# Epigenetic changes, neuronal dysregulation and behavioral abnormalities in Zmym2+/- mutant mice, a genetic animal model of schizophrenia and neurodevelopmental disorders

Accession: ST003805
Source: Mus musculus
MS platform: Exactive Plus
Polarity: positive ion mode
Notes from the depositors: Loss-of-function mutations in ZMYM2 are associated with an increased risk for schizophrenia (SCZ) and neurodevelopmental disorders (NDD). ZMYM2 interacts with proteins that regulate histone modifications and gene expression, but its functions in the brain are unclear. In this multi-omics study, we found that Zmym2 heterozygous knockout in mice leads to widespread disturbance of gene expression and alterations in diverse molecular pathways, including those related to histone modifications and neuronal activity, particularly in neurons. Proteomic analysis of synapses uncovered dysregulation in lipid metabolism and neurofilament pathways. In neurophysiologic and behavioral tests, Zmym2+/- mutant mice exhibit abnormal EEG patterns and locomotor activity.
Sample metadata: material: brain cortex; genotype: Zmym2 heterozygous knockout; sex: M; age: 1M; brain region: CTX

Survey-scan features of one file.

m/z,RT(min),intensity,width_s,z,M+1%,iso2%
666.531,7.53,7.6e4,12,-,-,-
694.598,7.53,7.5e4,14,-,-,-
616.478,7.53,7.4e4,9,-,-,-
547.434,7.53,1.0e5,10,-,-,-
299.258,7.53,9.9e4,9,-,-,-
472.363,7.53,8.7e4,10,-,-,-
698.556,7.53,7.7e4,9,1,64,-
525.451,7.54,2.1e5,9,-,-,-
528.462,7.54,1.5e5,11,-,-,-
461.361,7.54,1.5e5,17,-,-,-
486.415,7.54,1.3e5,10,-,-,-
528.426,7.54,1.2e5,9,1,40,-
548.504,7.54,1.2e5,20,-,-,-
514.410,7.54,1.1e5,10,-,-,-
637.305,7.54,1.1e5,22,-,-,-
722.553,7.54,1.1e5,9,-,-,-
581.478,7.54,9.4e4,8,-,-,-
500.394,7.54,9.4e4,9,-,-,-
449.399,7.54,9.3e4,9,-,-,-
510.461,7.54,8.8e4,10,-,-,-
481.389,7.54,7.9e4,10,-,-,-
656.546,7.54,7.8e4,9,-,-,-
628.515,7.54,7.8e4,10,-,-,-
341.128,7.54,7.6e4,12,-,-,-
475.414,7.54,7.4e4,10,-,-,-
488.395,7.54,7.1e4,10,-,-,-
469.352,7.54,7.0e4,2,-,-,-
413.362,7.54,4.1e5,8,-,-,-
505.290,7.54,2.9e5,4,1,33,-
376.342,7.54,2.7e5,10,1,27,-
383.331,7.54,2.6e5,7,1,32,-
495.441,7.54,2.3e5,11,-,-,-
567.498,7.54,2.2e5,10,-,-,-
539.467,7.54,2.1e5,8,-,-,-
511.436,7.54,1.8e5,6,-,-,-
696.577,7.54,1.3e5,11,1,49,-
455.373,7.54,1.2e5,8,-,-,-
388.342,7.54,1.2e5,12,-,-,-
421.367,7.54,1.1e5,13,-,-,-
638.535,7.54,1.1e5,13,-,-,-
507.441,7.54,1.0e5,7,-,-,-
613.523,7.54,1.0e5,10,-,-,-
724.608,7.54,1.0e5,11,-,-,-
682.597,7.54,9.8e4,11,-,-,-
561.449,7.54,9.7e4,11,-,-,-
518.405,7.54,8.8e4,7,-,-,-
824.543,7.54,8.4e4,7,1,62,-
726.587,7.54,8.0e4,10,-,-,-
535.435,7.54,8.0e4,9,-,-,-
359.315,7.55,5.5e5,11,-,-,-
430.389,7.55,2.6e5,8,1,31,-
584.489,7.55,1.7e5,11,-,-,-
357.300,7.55,1.4e5,10,-,-,-
409.367,7.55,1.2e5,14,-,-,-
526.483,7.55,1.1e5,17,-,-,-
738.624,7.55,9.7e4,12,-,-,-
280.102,7.55,9.7e4,8,-,-,-
537.488,7.55,7.8e4,12,-,-,-
589.481,7.55,7.7e4,12,-,-,-
353.305,7.55,7.2e4,10,-,-,-
339.289,7.55,7.0e4,11,-,-,-
570.509,7.55,2.3e5,10,1,39,-
302.269,7.55,1.4e5,25,-,-,-
584.453,7.55,8.9e4,11,-,-,-
557.497,7.55,8.7e4,8,-,-,-
640.551,7.56,1.7e5,11,1,45,-
610.540,7.56,1.3e5,18,-,-,-
581.514,7.56,1.3e5,10,-,-,-
579.498,7.56,1.0e5,9,-,-,-
428.373,7.56,8.0e4,12,-,-,-
385.346,7.56,1.9e5,7,-,-,-
542.442,7.56,1.5e5,11,-,-,-
666.567,7.57,8.4e4,13,-,-,-
305.912,7.57,7.1e4,45,-,-,-
575.465,7.57,8.6e4,15,-,-,-
624.556,7.57,9.9e4,22,-,-,-
824.581,7.58,7.7e4,5,-,-,-
553.390,7.58,5.2e5,6,1,31,-
642.210,7.58,1.7e5,4,1,66,46
584.524,7.58,1.4e5,12,-,-,-
596.525,7.58,1.3e5,18,-,-,-
407.351,7.58,1.1e5,13,-,-,-
500.468,7.58,1.0e5,15,-,-,-
453.430,7.58,9.9e4,9,-,-,-
540.499,7.58,9.1e4,31,-,-,-
598.540,7.58,7.5e4,13,-,-,-
519.403,7.58,7.2e4,9,-,-,-
940.969,7.59,1.3e5,5,-,-,-
442.404,7.59,1.0e5,3,-,-,-
568.529,7.59,9.3e4,7,-,-,-
657.235,7.60,3.1e5,4,1,27,-
918.486,7.60,1.8e5,5,2,82,-
562.450,7.60,1.3e5,6,-,-,-
369.337,7.60,9.4e4,57,-,-,-
850.523,7.60,8.8e4,5,1,73,-
814.559,7.60,7.6e4,5,-,-,-
585.492,7.60,7.2e4,8,-,-,-
516.426,7.60,4.6e5,4,1,35,-
940.467,7.60,1.2e5,5,-,-,-
430.888,7.60,9.4e4,21,-,-,-
